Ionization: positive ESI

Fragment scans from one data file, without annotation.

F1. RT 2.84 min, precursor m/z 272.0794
272.0793 100
58.0652 42
254.0685 28
236.0584 15
123.1169 11

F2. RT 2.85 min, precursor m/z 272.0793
120.0444 100
138.0550 100
139.0583 7
121.0477 7

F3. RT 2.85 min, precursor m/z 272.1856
272.1856 100

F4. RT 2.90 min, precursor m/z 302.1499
302.1499 100

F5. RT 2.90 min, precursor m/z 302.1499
285.1235 100
159.0916 75
302.1499 71

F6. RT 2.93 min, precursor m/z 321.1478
321.1478 100

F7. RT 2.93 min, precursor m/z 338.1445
99.0440 100
55.0178 13

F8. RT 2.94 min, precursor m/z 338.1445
338.1445 100

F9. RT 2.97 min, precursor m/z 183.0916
123.0805 100
183.0929 29
95.0855 28

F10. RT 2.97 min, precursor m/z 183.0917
183.0916 100
123.0804 18
95.0854 7
43.0178 4
137.0962 2

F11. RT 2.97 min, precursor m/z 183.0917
183.0915 100
123.0805 34
95.0855 13
43.0179 7

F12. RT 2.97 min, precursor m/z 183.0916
183.0914 100
123.0805 15
95.0855 3
165.0910 2
137.0963 2

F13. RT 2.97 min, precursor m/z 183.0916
183.0913 100
123.0805 18
95.0855 5
165.0909 3
137.0962 2

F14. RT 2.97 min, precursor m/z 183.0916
123.0805 100
183.0924 55
95.0855 23
165.0910 17

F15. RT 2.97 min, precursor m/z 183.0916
123.0805 100
183.0925 43
95.0855 25
165.0910 17

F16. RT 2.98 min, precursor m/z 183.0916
183.0916 100

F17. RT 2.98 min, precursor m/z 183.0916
183.0910 100
123.0805 88
95.0855 33
43.0179 17

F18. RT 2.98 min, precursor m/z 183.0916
183.0913 100
123.0805 15
95.0855 4
165.0910 3
137.0962 2

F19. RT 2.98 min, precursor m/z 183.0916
123.0805 100
183.0925 57
95.0856 26
165.0911 17

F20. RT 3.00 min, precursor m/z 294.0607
294.0608 100

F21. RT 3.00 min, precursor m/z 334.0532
334.0532 100

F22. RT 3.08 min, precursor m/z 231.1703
86.0964 100
231.1703 31

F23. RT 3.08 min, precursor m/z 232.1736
231.1703 100
232.1736 12

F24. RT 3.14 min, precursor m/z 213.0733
213.0733 100

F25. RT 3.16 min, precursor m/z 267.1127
267.1133 100
156.9954 21

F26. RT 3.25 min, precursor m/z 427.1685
427.1684 100

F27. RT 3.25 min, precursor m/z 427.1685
427.1684 100
253.1523 29

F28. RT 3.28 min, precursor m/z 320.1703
99.0440 100
320.1703 40

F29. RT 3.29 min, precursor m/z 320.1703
99.0441 100
320.1701 40

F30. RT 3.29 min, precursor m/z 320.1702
99.0440 100
320.1699 38

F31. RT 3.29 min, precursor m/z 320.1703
99.0440 100
320.1700 40

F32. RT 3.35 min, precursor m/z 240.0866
240.0866 100

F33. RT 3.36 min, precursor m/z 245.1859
86.0964 100
245.1859 31

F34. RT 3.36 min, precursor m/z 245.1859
86.0964 100
245.1859 40

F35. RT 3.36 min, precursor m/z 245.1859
245.1859 100

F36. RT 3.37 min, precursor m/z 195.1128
195.1128 100

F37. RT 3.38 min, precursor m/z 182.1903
182.1903 100

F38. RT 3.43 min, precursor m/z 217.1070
217.1070 100

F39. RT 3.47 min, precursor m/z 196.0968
196.0968 100

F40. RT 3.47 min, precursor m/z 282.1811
282.1811 100

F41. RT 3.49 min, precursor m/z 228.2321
228.2321 100

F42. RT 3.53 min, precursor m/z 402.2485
402.2484 100

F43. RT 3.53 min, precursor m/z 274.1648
257.1383 100
239.1277 94
274.1667 79
113.0597 49
193.1221 47

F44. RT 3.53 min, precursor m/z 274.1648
274.1649 100
239.1278 100

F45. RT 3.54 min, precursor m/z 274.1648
239.1277 100
274.1651 94

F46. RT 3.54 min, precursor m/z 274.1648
257.1383 100
274.1668 90
239.1278 77
113.0597 49
193.1224 42

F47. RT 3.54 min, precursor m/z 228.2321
228.2323 100
62.0601 10

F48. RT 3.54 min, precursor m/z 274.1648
274.1648 100

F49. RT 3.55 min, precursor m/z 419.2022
86.0964 100
260.1129 79

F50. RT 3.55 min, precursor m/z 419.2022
86.0964 100
260.1128 56

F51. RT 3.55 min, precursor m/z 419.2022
260.1129 100
288.1077 54
86.0964 54

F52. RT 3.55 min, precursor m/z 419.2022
260.1128 100
288.1078 87
86.0964 73

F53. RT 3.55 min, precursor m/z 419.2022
260.1130 100
288.1079 92
86.0964 77

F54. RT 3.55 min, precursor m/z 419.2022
260.1129 100
288.1078 52
86.0964 46

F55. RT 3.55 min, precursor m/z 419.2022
86.0964 100
260.1127 48
69.0698 14
129.0182 12

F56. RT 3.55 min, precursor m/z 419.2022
86.0964 100
260.1130 86

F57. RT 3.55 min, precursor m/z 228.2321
228.2322 100
62.0600 9

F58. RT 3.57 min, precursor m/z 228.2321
228.2323 100
62.0600 10

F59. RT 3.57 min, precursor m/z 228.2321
228.2321 100

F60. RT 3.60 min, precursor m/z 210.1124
210.1124 100

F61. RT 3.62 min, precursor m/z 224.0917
224.0917 100

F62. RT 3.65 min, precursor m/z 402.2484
402.2485 100

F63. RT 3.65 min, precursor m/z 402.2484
402.2484 100
69.0699 62
55.0542 10
83.0855 7

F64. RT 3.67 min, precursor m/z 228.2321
228.2323 100
69.0700 6

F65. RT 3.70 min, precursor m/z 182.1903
182.1904 100
69.0699 52

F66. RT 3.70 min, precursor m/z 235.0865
235.0865 100

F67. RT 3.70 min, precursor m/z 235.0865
235.0867 100

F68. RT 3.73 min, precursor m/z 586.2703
99.0440 100
586.2698 39

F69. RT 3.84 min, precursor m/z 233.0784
233.0784 100

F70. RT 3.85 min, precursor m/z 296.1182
296.1184 100

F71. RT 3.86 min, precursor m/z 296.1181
296.1182 100

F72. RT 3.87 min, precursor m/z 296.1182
296.1186 100

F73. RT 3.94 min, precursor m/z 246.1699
246.1700 100

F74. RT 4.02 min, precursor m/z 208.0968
132.0444 100
150.0550 83

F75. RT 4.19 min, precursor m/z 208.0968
208.0968 100

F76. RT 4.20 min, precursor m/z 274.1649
148.0604 100

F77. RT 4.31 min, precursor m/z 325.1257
325.1258 100

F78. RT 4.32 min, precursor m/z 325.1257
325.1259 100

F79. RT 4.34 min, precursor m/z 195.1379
195.1379 100

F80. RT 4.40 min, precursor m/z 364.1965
364.1965 100

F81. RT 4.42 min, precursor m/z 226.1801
226.1801 100

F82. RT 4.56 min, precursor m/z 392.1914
99.0441 100
392.1897 15

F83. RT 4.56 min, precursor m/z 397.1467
397.1468 100
325.1258 13

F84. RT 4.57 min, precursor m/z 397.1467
397.1466 100
325.1259 15

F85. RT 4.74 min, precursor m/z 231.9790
213.9686 100
231.9790 27

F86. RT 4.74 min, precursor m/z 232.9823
214.9719 100
232.9825 22
213.9686 8
186.9770 4

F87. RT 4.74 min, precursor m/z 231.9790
213.9687 100
185.9738 28
104.0495 11
105.0574 7
231.9791 7

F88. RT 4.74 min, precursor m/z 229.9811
211.9706 100

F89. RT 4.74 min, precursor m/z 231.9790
213.9687 100
231.9792 24

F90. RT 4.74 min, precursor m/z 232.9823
214.9719 100
232.9824 23
213.9685 7
186.9768 4

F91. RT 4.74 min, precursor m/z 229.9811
229.9811 100
228.9729 1
